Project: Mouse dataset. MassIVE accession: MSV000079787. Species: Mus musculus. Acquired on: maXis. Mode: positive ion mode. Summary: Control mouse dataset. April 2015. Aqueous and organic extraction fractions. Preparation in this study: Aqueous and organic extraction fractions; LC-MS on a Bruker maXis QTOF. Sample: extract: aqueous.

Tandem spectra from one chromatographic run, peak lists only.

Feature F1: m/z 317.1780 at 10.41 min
strong (>30%): 317.178
medium (5-30%): 95.088 131.087 145.100 173.093 110.975 119.089 186.055 154.027 279.128 146.101 181.080 165.056 174.102 213.941 237.118 107.052 167.035 129.068 199.063 289.146 171.049

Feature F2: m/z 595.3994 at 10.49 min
strong (>30%): 317.178 335.187
medium (5-30%): 318.189 319.183 341.171 315.154 336.190 321.167 242.217 290.094 187.107 203.968 462.749 285.207 97.993 254.114 279.233 317.081 423.147 175.089 354.963 425.221

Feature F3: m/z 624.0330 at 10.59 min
strong (>30%): 622.028
medium (5-30%): 540.006 477.989
weak (<5%): 558.016

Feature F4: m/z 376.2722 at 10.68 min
strong (>30%): 339.220 131.000 321.209 112.026 223.049 293.174 311.189
medium (5-30%): 357.229 244.149 339.296 149.013 355.222 312.189 290.926 335.195 337.202 117.027 198.124 319.188 260.990 195.065 290.087

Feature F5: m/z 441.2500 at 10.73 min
strong (>30%): 339.217 321.211
medium (5-30%): 322.215 357.227 340.221 130.997 281.182 178.016 341.228 82.983 185.995 184.957 197.998 383.248 265.206 293.222 284.955 343.268 116.058 221.052 335.175 186.082

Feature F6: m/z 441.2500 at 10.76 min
strong (>30%): 339.218 321.210
medium (5-30%): 340.218 357.228 189.097 285.130 321.265 211.063 296.078 299.034 341.221 229.147 252.081 395.144 341.074 235.069 375.345 186.927 341.251 95.087 317.192 403.176

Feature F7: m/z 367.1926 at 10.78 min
strong (>30%): 367.192
medium (5-30%): 271.098 119.017 219.066 227.056 249.088 339.214 193.100 317.198 299.191 178.033 112.994 159.046 171.037 211.107 110.973 168.864 197.042 209.119 247.956 237.083 319.185

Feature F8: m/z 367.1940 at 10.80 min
strong (>30%): 367.192
medium (5-30%): 191.039 231.067 119.017 209.051 151.040 192.042 187.076 259.098 145.102 219.070 143.087
weak (<5%): 218.062 112.985 311.131 98.976 137.025 105.000 247.165 97.967 123.118 210.054

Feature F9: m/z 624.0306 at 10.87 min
strong (>30%): 622.029
medium (5-30%): 540.006 343.194 477.989
weak (<5%): 558.014

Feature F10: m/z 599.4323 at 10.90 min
strong (>30%): 337.203 319.193
medium (5-30%): 338.206 320.197 355.214

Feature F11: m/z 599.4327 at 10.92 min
strong (>30%): 337.204 319.193
medium (5-30%): 338.208 320.198 355.216
weak (<5%): 339.209

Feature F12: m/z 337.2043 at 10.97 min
strong (>30%): 337.204 185.008 319.199 189.003 170.995 181.028 174.988 176.988 225.042 131.000 199.002 164.997 140.992 139.002 159.008
medium (5-30%): 167.035 157.014 169.015 199.021 182.989 167.015 166.998

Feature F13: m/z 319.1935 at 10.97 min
strong (>30%): 319.193
medium (5-30%): 107.085 137.062 105.074 185.050 110.978 147.119 133.097 187.118 153.019 66.987 176.955 237.096 108.066 165.127 110.107 239.106 143.081 207.169 119.084 124.991 161.133

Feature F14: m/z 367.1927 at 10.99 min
strong (>30%): 337.202 319.194 367.197 320.195
medium (5-30%): 338.209 327.218 355.214 110.975 154.994 139.004 187.990 191.108 321.189 179.072 209.139 128.064 185.058 199.071 353.199 131.002 187.065 144.049

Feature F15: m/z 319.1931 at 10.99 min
strong (>30%): 319.192
medium (5-30%): 119.018 121.102 137.064 161.131 257.098 123.126 139.023 133.035 254.203 123.082 151.045 155.063 194.016 157.017 205.075 261.119 301.240 185.087 105.069 284.119 175.152

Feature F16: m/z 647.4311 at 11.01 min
strong (>30%): 367.194
medium (5-30%): 368.197 343.193 385.207 344.198 369.198
weak (<5%): 644.021

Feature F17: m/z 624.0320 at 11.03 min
strong (>30%): 622.028
medium (5-30%): 540.005 343.194 477.987
weak (<5%): 558.014

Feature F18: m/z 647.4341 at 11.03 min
strong (>30%): 367.194
medium (5-30%): 368.195 369.207 343.194 337.203 361.207 327.216 351.218 319.182 385.200 344.197 370.209
weak (<5%): 325.218

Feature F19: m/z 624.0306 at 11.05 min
strong (>30%): 622.029
medium (5-30%): 540.006 343.193
weak (<5%): 558.016 477.990

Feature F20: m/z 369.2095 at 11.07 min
strong (>30%): 369.210 367.201
medium (5-30%): 221.085 269.105 337.203 181.077 133.032 230.095 137.057 146.065 243.939 249.975 138.997 203.068 246.063 306.984 315.166 110.978 169.036 211.150 305.137 155.083

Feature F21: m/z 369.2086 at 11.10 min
strong (>30%): 369.209 367.195
medium (5-30%): 128.982 217.071 321.201 152.015 341.199 211.063 97.967 353.940 339.209 110.975 163.042 221.224 233.088 194.121 245.072 173.995 191.091 223.075 268.089 91.049

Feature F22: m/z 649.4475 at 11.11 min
strong (>30%): 369.209 367.193
medium (5-30%): 370.211 368.194 343.191 387.221 327.219

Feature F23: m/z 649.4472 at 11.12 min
strong (>30%): 369.210 367.193
medium (5-30%): 370.214 368.198 371.211 343.192 387.224 353.235
weak (<5%): 388.225 616.297 315.074 199.070 428.255 251.109 352.200

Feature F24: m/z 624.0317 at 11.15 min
strong (>30%): 622.029
medium (5-30%): 540.006 477.990
weak (<5%): 558.018 393.971

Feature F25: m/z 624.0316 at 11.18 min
strong (>30%): 622.029
medium (5-30%): 540.005 477.989 558.015
weak (<5%): 393.970

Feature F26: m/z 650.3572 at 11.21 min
strong (>30%): 369.209 650.358 343.192 186.073 569.335 367.198 368.196 468.294 370.213 361.208 314.751 204.084
medium (5-30%): 578.340 467.795 386.779 313.202 279.030 138.057 219.023 311.165 347.188 144.064

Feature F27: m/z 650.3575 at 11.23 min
strong (>30%): 650.355 204.085 467.790 468.790 368.200 369.209 569.323
medium (5-30%): 345.208 343.194 355.236 367.193 373.211 126.055 310.159 311.164 468.299 186.076 558.290 386.759 169.999 468.264 313.163

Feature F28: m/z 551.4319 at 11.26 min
strong (>30%): 313.206 331.215 295.193
medium (5-30%): 303.232 296.194 332.215 257.244 303.732 285.223 337.204 411.381 296.232 462.153 504.367 252.138 351.212 142.026 276.731 349.224 246.948 248.981 316.220

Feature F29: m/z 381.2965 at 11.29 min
strong (>30%): 295.191 313.206 331.214 296.196
medium (5-30%): 360.246 314.202 332.218 315.198 298.225 191.063 334.262 335.203 135.118 168.094 333.234 188.072 345.211 138.137 169.061 319.199 319.235 331.327

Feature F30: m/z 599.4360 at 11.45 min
strong (>30%): 337.204 319.195
medium (5-30%): 339.219 321.218 343.193 361.206 558.010 338.210 320.253 302.115 357.224 185.076 220.216 325.130 86.046 496.088 430.403 476.003 205.198 456.183 156.978 510.523

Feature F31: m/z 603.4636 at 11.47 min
strong (>30%): 339.220 321.208 337.203
medium (5-30%): 357.232 340.221 322.211 319.193 341.225 338.205 355.215
weak (<5%): 601.428 320.195

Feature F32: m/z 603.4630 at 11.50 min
strong (>30%): 339.220 321.209
medium (5-30%): 340.222 357.230 337.203 322.212 319.191 358.230 325.214 341.228
weak (<5%): 338.209

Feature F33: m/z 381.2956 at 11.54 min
strong (>30%): 170.995 185.010 172.990 199.025 189.005 153.019 201.023 199.000 339.220 231.064 203.018 174.990 167.035
medium (5-30%): 181.023 156.980 131.001 183.046 339.183 145.014 154.997 187.008 340.182

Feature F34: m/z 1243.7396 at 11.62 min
strong (>30%): 366.140 204.087
medium (5-30%): 186.077 367.136 138.054 536.508 168.069 144.066 205.088 126.051 519.486
weak (<5%): 518.496 1036.375 398.479 1225.775

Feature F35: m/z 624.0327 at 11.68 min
strong (>30%): 622.028
medium (5-30%): 540.005 558.016
weak (<5%): 477.989

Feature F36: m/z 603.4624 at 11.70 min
strong (>30%): 339.222 321.209 319.197
medium (5-30%): 340.229 357.225 320.196 286.119 337.200 398.800 353.233 187.107 454.709 172.998 239.985 358.223 522.545 440.750 195.121 265.252 413.309 495.255 557.241

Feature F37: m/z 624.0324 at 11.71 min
strong (>30%): 622.029
medium (5-30%): 540.005 477.989
weak (<5%): 558.017

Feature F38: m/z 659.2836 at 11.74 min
strong (>30%): 659.281
medium (5-30%): 366.246 585.670 347.219 336.178 419.417 110.067 386.234 129.068 229.027 332.099 451.236 276.999 324.875 233.932 303.226 337.280 491.652 310.856 387.142 584.173 110.978

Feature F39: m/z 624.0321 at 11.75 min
strong (>30%): 622.028
medium (5-30%): 540.004 477.989

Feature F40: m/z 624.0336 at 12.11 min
strong (>30%): 622.029
medium (5-30%): 540.006 477.989
weak (<5%): 558.014

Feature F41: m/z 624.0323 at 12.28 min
strong (>30%): 622.028
medium (5-30%): 540.004 477.988

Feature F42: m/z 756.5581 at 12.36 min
strong (>30%): 756.557 184.072
weak (<5%): 672.550

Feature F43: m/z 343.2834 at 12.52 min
strong (>30%): 184.072 264.267
medium (5-30%): 119.088 331.114 167.066 227.088 243.215 160.120 252.907 125.000 149.129 126.003 154.007 159.081 166.062 265.270 93.074 118.849 173.135 185.073 271.236 227.190

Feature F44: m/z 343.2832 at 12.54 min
strong (>30%): 184.073 264.269 124.999
medium (5-30%): 265.269 98.986 341.239 108.083 166.076 126.009 169.098 181.927 278.133 250.255 175.144 203.954 241.131 250.910 266.271 284.143 341.398 148.078 136.082

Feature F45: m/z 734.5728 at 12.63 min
strong (>30%): 184.072 554.506
medium (5-30%): 597.488 282.276 555.516 572.513 185.073 300.284 264.270 536.498 135.116 272.253 121.105 314.271 595.460 732.049 734.581 573.511 666.463 574.525 265.246 506.483

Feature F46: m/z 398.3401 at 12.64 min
strong (>30%): 184.073 293.154
medium (5-30%): 98.984 257.999 259.005 124.999 270.018 348.180 373.966 396.241 258.114 244.927 330.223 313.952 264.105 264.264 319.193 300.155 174.003 275.976 378.738 169.962

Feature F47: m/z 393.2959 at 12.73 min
strong (>30%): 393.297 264.267
medium (5-30%): 184.075 371.260 149.024 362.755 185.073 125.001 162.945 150.033 352.152 362.257 191.014 262.136 351.742 372.263 362.320 261.141 209.084 371.768 269.786 153.008

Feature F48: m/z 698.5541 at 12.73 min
strong (>30%): 184.074 264.272
medium (5-30%): 622.034 518.485 252.267 540.008 272.250 389.130 251.156 124.998 98.984 324.301 339.198 195.143 434.322 381.038 178.869 156.031 553.915 623.034 204.104 572.600

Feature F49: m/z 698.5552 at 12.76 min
strong (>30%): 184.073
medium (5-30%): 622.030 264.267 518.480 265.272 520.506 536.503 270.100 582.433 111.118 307.110 501.016 364.258 283.275 312.165 310.004 366.137 280.015 559.522 144.064 335.241 508.191

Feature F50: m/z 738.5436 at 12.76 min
strong (>30%): 738.546 184.073
medium (5-30%): 597.487 598.486 283.288
weak (<5%): 161.134 380.285 555.498 204.087 548.896 185.075 146.986 263.239 362.002 184.119 428.832 554.510 655.012 167.911 699.514 157.002 481.258

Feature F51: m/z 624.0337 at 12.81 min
strong (>30%): 622.029
medium (5-30%): 540.007
weak (<5%): 558.016 477.988

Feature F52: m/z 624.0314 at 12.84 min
strong (>30%): 622.028
medium (5-30%): 540.005
weak (<5%): 477.987

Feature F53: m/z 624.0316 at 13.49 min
strong (>30%): 622.029
medium (5-30%): 540.006 477.988
weak (<5%): 558.015

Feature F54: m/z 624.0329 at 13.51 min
strong (>30%): 622.028
medium (5-30%): 540.005 477.987

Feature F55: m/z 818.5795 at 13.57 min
strong (>30%): 184.073
medium (5-30%): 146.984 677.551 185.077 635.513 814.533 815.548 678.559 120.964 816.060 674.520 679.550 815.505 807.572 815.014 414.986 613.514 171.117 645.502 543.654 203.085 312.152

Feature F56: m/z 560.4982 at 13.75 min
strong (>30%): 560.497
weak (<5%): 554.759 306.273 264.272 444.535 198.048 395.235 447.140 282.274 558.328 305.278 461.358 252.075 262.252 558.524 511.980 528.494 554.402 557.377 443.080 447.961 499.801

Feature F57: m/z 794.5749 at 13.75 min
strong (>30%): 184.073 653.546
medium (5-30%): 651.529 652.530 654.556 794.578 146.981 735.496 792.568 385.273 655.548 125.002 131.092 790.526 354.283 611.510 791.556 185.075 381.000 748.478
weak (<5%): 623.504 213.158

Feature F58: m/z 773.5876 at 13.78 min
strong (>30%): 184.073
medium (5-30%): 629.545 385.272 630.556 628.531 631.557
weak (<5%): 386.272 185.075 773.588 307.300 164.006 635.538 392.287

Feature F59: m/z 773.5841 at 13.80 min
strong (>30%): 184.073
medium (5-30%): 630.551 629.551 385.268 185.077 731.490 773.579
weak (<5%): 631.554 125.000 386.267 186.073 392.288 342.305 332.298

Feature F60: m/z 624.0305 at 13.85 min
strong (>30%): 622.029
medium (5-30%): 540.004
weak (<5%): 477.988
